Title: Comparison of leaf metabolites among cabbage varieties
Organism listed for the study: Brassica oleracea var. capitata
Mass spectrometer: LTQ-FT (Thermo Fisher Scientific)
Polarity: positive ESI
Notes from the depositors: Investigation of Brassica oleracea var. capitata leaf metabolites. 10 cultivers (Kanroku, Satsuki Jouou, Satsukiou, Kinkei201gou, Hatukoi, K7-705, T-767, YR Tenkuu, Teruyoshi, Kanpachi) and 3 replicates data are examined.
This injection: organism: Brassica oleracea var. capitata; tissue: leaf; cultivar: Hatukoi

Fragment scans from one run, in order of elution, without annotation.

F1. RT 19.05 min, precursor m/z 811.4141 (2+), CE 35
308.2098: 3 / 456.1906: 2 / 538.2867: 3 / 555.2635: 3 / 666.0562: 16 / 667.0433: 2 / 679.8204: 34 / 680.5136: 44 / 722.6642: 16 / 723.5566: 3 / 727.6970: 5 / 728.4601: 3 / 736.3389: 63 / 737.0985: 100 / 788.1460: 24 / 788.9124: 5 / 793.1876: 11 / 794.0642: 7 / 801.7187: 8 / 994.4595: 4 / 995.4234: 3 / 1065.4824: 9 / 1066.4960: 6 / 1164.5190: 21 / 1165.5842: 17 / 1166.6501: 5 / 1221.5753: 9 / 1222.5948: 7

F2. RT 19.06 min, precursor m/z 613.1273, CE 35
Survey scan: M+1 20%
318.1718: 3 / 397.3587: 5 / 398.3019: 7 / 399.3037: 12 / 400.3232: 8 / 410.0687: 100 / 448.2373: 8 / 449.2141: 4 / 450.2183: 11 / 451.2012: 13 / 569.1823: 4 / 580.4335: 6 / 595.2722: 3

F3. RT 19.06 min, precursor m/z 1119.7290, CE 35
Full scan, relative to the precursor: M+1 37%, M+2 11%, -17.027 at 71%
521.3934: 94 / 740.2424: 88 / 763.0230: 35 / 885.1136: 52 / 963.7925: 23 / 1057.1464: 66 / 1059.3395: 63 / 1061.2091: 33 / 1087.3553: 100 / 1101.4581: 95

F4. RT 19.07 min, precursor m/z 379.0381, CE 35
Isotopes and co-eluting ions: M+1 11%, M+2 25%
309.9617: 31 / 311.0064: 100

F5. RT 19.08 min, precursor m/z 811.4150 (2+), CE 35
666.1675: 12 / 666.9977: 2 / 680.0901: 46 / 680.9765: 7 / 722.3889: 5 / 723.0347: 7 / 727.6525: 3 / 728.3210: 2 / 736.6559: 100 / 737.5363: 16 / 788.1915: 16 / 788.9515: 7 / 792.7532: 2 / 793.5223: 10 / 794.4777: 2 / 801.9239: 4 / 994.4844: 3 / 1065.4980: 7 / 1066.5289: 5 / 1164.5496: 13 / 1165.5500: 8 / 1166.5256: 4 / 1221.5940: 5 / 1222.6146: 4

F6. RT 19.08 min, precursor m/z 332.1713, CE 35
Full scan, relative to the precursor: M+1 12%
144.1411: 38 / 157.1400: 3 / 158.1456: 10 / 172.0826: 59 / 189.2283: 42 / 240.1541: 4 / 258.0882: 100 / 259.0869: 5 / 276.2108: 2 / 284.2144: 3 / 301.1787: 20 / 314.2729: 31 / 315.1740: 56

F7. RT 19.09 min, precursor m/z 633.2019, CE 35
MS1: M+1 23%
291.1317: 18 / 308.9074: 49 / 452.9749: 4 / 471.0013: 100

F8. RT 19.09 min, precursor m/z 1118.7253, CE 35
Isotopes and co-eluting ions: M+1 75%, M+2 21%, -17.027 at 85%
503.3785: 82 / 1086.6912: 100 / 1091.7373: 60

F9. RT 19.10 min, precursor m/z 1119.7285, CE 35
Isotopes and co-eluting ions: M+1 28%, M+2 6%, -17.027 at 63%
861.0153: 63 / 876.5171: 46 / 1032.4265: 100

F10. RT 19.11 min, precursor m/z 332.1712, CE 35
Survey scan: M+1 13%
144.1060: 34 / 158.1242: 12 / 172.1912: 61 / 189.2335: 48 / 215.1669: 2 / 240.2268: 4 / 258.1136: 100 / 259.2389: 5 / 284.1849: 3 / 297.0495: 2 / 301.1819: 21 / 314.2114: 26 / 315.2279: 59

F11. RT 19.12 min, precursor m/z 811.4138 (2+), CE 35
308.1080: 3 / 456.2391: 2 / 665.8127: 6 / 666.6666: 8 / 680.1218: 48 / 680.9536: 9 / 722.6653: 13 / 723.5185: 4 / 727.7055: 4 / 728.5410: 3 / 736.5981: 100 / 737.4571: 21 / 780.4409: 2 / 788.1533: 19 / 788.9421: 5 / 793.1464: 6 / 794.0423: 5 / 801.7031: 5 / 994.4732: 5 / 995.4841: 3 / 1065.6729: 8 / 1066.5631: 4 / 1164.4850: 15 / 1165.5320: 13 / 1166.5298: 4 / 1221.6016: 7 / 1222.6168: 5

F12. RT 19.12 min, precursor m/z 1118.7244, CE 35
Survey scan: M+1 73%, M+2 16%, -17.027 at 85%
340.0883: 34 / 456.1983: 40 / 611.0739: 85 / 666.7128: 35 / 746.0891: 100 / 1091.4658: 26

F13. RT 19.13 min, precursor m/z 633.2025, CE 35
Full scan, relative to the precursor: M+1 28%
291.0913: 22 / 308.9435: 48 / 422.4066: 3 / 452.8161: 5 / 471.0716: 100 / 551.3701: 2 / 615.1570: 3

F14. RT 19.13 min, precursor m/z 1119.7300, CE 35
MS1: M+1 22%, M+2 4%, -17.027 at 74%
832.5211: 20 / 889.1664: 24 / 920.7211: 21 / 956.9238: 45 / 969.6210: 14 / 1057.2905: 100 / 1078.0051: 11

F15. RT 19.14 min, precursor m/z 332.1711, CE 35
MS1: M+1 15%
144.0362: 34 / 158.1476: 10 / 172.1310: 50 / 189.1839: 44 / 240.1807: 3 / 258.0914: 100 / 259.1576: 4 / 276.2796: 2 / 284.1235: 4 / 297.1747: 2 / 301.1672: 20 / 314.2877: 30 / 315.2725: 52

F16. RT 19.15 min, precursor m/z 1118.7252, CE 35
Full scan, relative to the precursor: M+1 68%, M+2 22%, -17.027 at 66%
667.4676: 100 / 1053.8107: 21 / 1086.6003: 11 / 1101.3583: 57

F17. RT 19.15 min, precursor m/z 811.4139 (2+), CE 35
308.1562: 2 / 666.1358: 10 / 666.8549: 4 / 680.1834: 47 / 681.0588: 10 / 722.8405: 13 / 728.2227: 5 / 736.7213: 100 / 737.5395: 19 / 787.9003: 6 / 788.6393: 15 / 793.1667: 4 / 793.8370: 6 / 802.1159: 4 / 994.4880: 4 / 995.5281: 3 / 1065.4037: 4 / 1066.4493: 5 / 1164.6960: 10 / 1165.6187: 13 / 1166.6741: 5 / 1221.5090: 5 / 1222.5249: 7

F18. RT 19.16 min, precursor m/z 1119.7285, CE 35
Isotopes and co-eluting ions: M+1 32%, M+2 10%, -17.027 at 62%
865.5265: 45 / 958.6178: 19 / 963.8760: 86 / 1089.8396: 100 / 1101.3699: 36

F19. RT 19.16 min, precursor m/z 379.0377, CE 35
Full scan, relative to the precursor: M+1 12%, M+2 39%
310.0403: 37 / 311.0005: 100

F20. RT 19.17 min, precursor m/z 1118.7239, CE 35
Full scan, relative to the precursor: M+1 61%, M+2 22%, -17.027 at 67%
756.3414: 42 / 798.0785: 76 / 933.5226: 27 / 957.9618: 37 / 1000.4172: 100 / 1003.6783: 13 / 1074.3805: 52 / 1077.5591: 38 / 1100.4763: 5

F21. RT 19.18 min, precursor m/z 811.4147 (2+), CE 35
666.2278: 14 / 667.1182: 5 / 680.2496: 57 / 681.0701: 12 / 722.5383: 9 / 723.1422: 15 / 727.5369: 4 / 728.4978: 5 / 736.7350: 100 / 737.4766: 34 / 787.8649: 7 / 788.5342: 22 / 793.2322: 9 / 794.1644: 4 / 801.7451: 3 / 802.4769: 3 / 994.4044: 3 / 995.6417: 3 / 1065.4253: 6 / 1066.5664: 6 / 1164.5801: 12 / 1165.5814: 15 / 1166.6362: 7 / 1221.6804: 6 / 1222.6439: 9 / 1223.6869: 3 / 1359.1730: 3

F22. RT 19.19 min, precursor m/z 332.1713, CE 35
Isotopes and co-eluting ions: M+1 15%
144.1654: 34 / 157.1143: 3 / 158.1994: 10 / 240.1927: 4 / 258.1413: 100 / 259.1937: 6 / 284.0840: 2 / 301.2473: 21 / 314.2069: 28 / 315.1721: 62

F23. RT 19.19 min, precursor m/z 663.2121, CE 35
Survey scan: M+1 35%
321.1001: 25 / 338.9782: 100 / 483.1041: 4 / 500.9301: 91

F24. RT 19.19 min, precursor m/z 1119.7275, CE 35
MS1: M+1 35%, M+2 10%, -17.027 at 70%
489.4479: 10 / 526.4015: 11 / 537.1942: 7 / 785.4431: 13 / 893.6647: 4 / 958.6959: 7 / 1038.4133: 100 / 1101.3340: 43 / 1102.4282: 4

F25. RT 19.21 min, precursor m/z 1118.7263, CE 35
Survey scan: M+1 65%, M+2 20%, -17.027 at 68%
681.8735: 43 / 890.6348: 41 / 1007.7993: 33 / 1074.8154: 100

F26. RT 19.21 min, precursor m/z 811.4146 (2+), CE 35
666.1220: 12 / 667.0344: 3 / 679.8380: 21 / 680.4805: 28 / 681.3909: 3 / 722.7020: 11 / 723.5684: 4 / 727.9174: 3 / 736.7057: 100 / 737.5402: 20 / 788.2250: 17 / 789.0954: 6 / 793.1107: 7 / 793.8895: 4 / 801.8311: 4 / 994.3958: 3 / 995.4376: 3 / 1065.4451: 6 / 1066.5264: 4 / 1067.5920: 2 / 1164.5959: 14 / 1165.6038: 12 / 1166.6909: 4 / 1221.5730: 4 / 1222.5712: 5

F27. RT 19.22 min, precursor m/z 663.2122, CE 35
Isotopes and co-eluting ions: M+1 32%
321.0038: 36 / 339.1306: 100 / 483.1346: 3 / 500.9455: 90 / 635.6518: 2

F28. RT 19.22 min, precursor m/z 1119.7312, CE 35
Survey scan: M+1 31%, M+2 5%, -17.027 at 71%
429.2222: 56 / 666.4122: 39 / 957.2363: 10 / 962.9323: 16 / 1029.8484: 23 / 1070.1663: 40 / 1089.1172: 100 / 1090.0782: 15 / 1092.6982: 37

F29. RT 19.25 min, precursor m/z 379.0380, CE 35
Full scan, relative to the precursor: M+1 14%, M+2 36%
309.9932: 32 / 310.9688: 100

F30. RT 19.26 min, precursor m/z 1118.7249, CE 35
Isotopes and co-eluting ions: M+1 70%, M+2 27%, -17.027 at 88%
571.4669: 28 / 628.7350: 29 / 838.4088: 13 / 890.2462: 23 / 890.9521: 58 / 1025.7343: 36 / 1064.3174: 100 / 1095.5209: 7 / 1100.5989: 94

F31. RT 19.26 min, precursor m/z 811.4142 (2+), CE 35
666.1381: 12 / 667.0110: 3 / 680.1434: 41 / 680.9262: 8 / 722.7270: 12 / 728.1257: 5 / 736.6539: 100 / 737.5239: 17 / 780.1727: 2 / 787.7894: 8 / 788.5583: 14 / 793.1848: 6 / 793.9392: 8 / 801.6829: 5 / 994.5109: 3 / 995.5332: 3 / 1065.4918: 6 / 1066.5056: 4 / 1164.5337: 13 / 1165.5634: 12 / 1166.6367: 4 / 1221.6177: 5 / 1222.5837: 6

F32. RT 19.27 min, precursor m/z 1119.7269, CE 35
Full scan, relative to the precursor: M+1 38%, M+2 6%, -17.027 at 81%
448.3278: 52 / 602.7042: 21 / 920.7015: 23 / 958.4862: 92 / 1048.5399: 100 / 1101.5117: 34

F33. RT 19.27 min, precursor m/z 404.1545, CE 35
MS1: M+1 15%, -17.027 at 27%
154.0807: 24 / 194.9772: 88 / 225.2221: 84 / 225.9372: 43 / 272.3018: 53 / 279.1745: 39 / 280.1003: 100 / 318.3815: 35 / 320.6710: 18 / 344.0385: 36 / 346.8173: 15 / 356.0815: 51 / 358.0422: 46 / 359.0172: 93 / 360.1075: 18 / 361.1191: 43 / 361.9576: 18 / 386.9023: 57 / 388.2190: 58 / 389.0664: 52 / 396.2616: 45

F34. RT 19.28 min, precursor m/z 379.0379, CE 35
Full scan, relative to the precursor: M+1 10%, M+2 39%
309.9992: 32 / 310.9906: 100

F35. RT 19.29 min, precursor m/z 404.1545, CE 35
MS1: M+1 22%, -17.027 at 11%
195.2236: 66 / 207.1998: 81 / 225.2489: 19 / 344.1054: 40 / 372.1337: 100 / 375.8777: 52 / 389.1432: 73

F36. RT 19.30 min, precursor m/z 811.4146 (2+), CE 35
308.2993: 4 / 456.2185: 2 / 666.1073: 13 / 667.1664: 5 / 679.8333: 20 / 680.4488: 44 / 722.6819: 17 / 723.5500: 3 / 727.6959: 5 / 728.7300: 2 / 736.2994: 51 / 737.0800: 100 / 788.3194: 21 / 789.2265: 3 / 793.3010: 9 / 793.9525: 3 / 794.5858: 3 / 802.0980: 5 / 994.3967: 4 / 995.5620: 4 / 1065.4625: 9 / 1066.4916: 6 / 1164.5403: 13 / 1165.5468: 15 / 1166.5348: 5 / 1221.5641: 6 / 1222.5757: 6 / 1223.5889: 3

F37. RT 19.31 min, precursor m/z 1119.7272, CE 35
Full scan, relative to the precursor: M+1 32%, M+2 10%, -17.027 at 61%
878.4677: 52 / 957.4149: 40 / 958.2476: 32 / 963.7068: 24 / 971.9399: 49 / 991.1002: 100 / 1037.6101: 29

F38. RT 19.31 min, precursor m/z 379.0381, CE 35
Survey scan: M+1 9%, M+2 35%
309.9947: 31 / 310.9863: 100

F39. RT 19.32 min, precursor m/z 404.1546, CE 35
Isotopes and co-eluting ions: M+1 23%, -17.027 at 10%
225.0198: 63 / 344.1346: 30 / 360.2551: 73 / 372.1189: 34 / 376.2885: 21 / 386.0834: 100 / 394.4661: 15

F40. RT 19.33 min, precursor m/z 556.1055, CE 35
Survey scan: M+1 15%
162.1504: 4 / 410.0760: 100

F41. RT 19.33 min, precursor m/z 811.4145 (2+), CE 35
308.2819: 3 / 666.1944: 14 / 667.1019: 2 / 680.1102: 51 / 680.9977: 12 / 722.3661: 4 / 722.9915: 10 / 723.7451: 3 / 727.7313: 4 / 728.6985: 2 / 736.6063: 100 / 737.4698: 23 / 788.1816: 16 / 789.0034: 5 / 793.1386: 7 / 793.8315: 3 / 794.5523: 3 / 801.7908: 4 / 994.5856: 2 / 995.5524: 3 / 1065.5393: 7 / 1066.5378: 5 / 1164.5269: 12 / 1165.5706: 14 / 1166.5696: 4 / 1221.5818: 5 / 1222.5642: 5

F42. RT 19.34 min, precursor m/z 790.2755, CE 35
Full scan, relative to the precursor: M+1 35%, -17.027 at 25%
248.0132: 8 / 311.1834: 21 / 340.9108: 22 / 371.2962: 7 / 436.0803: 12 / 465.5251: 30 / 514.6743: 10 / 527.5501: 22 / 534.3451: 46 / 552.7932: 10 / 592.1744: 9 / 595.4634: 5 / 596.1341: 16 / 639.5646: 45 / 661.0602: 12 / 689.3094: 11 / 716.5305: 46 / 726.4232: 14 / 727.9701: 50 / 741.5479: 12 / 749.2372: 12 / 763.5031: 28 / 767.5037: 26 / 771.4896: 20 / 772.1622: 100

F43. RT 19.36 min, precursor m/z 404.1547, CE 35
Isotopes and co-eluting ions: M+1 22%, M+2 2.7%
199.1475: 28 / 202.9498: 17 / 225.1321: 52 / 271.0921: 15 / 346.3062: 70 / 358.2066: 20 / 369.3659: 37 / 372.3260: 51 / 373.8994: 100 / 382.1884: 74 / 386.3429: 40

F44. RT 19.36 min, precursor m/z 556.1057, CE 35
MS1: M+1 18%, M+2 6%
162.1783: 4 / 410.1036: 100

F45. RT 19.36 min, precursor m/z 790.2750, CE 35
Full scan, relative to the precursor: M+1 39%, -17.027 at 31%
386.2048: 12 / 457.1104: 17 / 488.1761: 8 / 508.3177: 21 / 570.4379: 10 / 591.2353: 19 / 627.8472: 44 / 659.3195: 10 / 661.1387: 30 / 671.7370: 6 / 699.1589: 12 / 701.3093: 24 / 715.7166: 100 / 733.4278: 17 / 736.2265: 6 / 738.1647: 15 / 745.8593: 7 / 770.4473: 36 / 771.2642: 48 / 772.0905: 8 / 773.4700: 3

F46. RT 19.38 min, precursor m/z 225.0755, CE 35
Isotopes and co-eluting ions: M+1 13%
207.0408: 100

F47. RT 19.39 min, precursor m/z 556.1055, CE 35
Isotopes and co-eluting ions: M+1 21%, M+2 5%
162.0249: 5 / 410.0063: 100

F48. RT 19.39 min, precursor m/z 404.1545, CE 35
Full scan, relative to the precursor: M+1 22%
180.1208: 22 / 207.2320: 16 / 224.8174: 22 / 226.1919: 31 / 234.0710: 13 / 265.1709: 37 / 273.7816: 10 / 283.2410: 16 / 301.2330: 49 / 307.1602: 73 / 307.9708: 14 / 358.0247: 17 / 377.0179: 11 / 386.3490: 17 / 387.1965: 100 / 389.9546: 16

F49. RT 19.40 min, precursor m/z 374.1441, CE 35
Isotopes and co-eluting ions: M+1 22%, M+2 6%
136.0760: 3 / 164.1740: 6 / 177.0331: 19 / 178.8956: 2 / 190.1451: 3 / 195.0740: 100 / 208.2363: 8 / 212.0472: 8 / 262.2626: 2 / 267.0816: 5 / 273.1119: 2 / 284.9788: 4 / 314.1356: 6 / 315.2296: 7 / 327.1819: 5 / 329.8235: 7 / 343.6999: 5 / 344.3782: 7 / 352.9912: 7 / 356.1235: 35 / 356.8387: 50 / 357.8031: 5 / 365.2852: 6

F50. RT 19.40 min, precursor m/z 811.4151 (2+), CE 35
308.2168: 4 / 456.1688: 3 / 666.2075: 14 / 666.9721: 6 / 679.8107: 20 / 680.5051: 49 / 722.7123: 15 / 723.6290: 3 / 728.0056: 8 / 736.3817: 46 / 737.0035: 100 / 737.9514: 4 / 788.1873: 20 / 789.0742: 8 / 792.6180: 3 / 793.5778: 10 / 794.3920: 3 / 801.8887: 8 / 994.4786: 3 / 995.4955: 3 / 1065.5078: 6 / 1066.4985: 7 / 1164.5742: 17 / 1165.5540: 16 / 1166.6161: 6 / 1221.5314: 4 / 1222.5696: 7 / 1223.6998: 3

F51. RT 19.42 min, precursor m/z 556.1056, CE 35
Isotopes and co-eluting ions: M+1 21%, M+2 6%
162.1666: 4 / 409.9857: 100
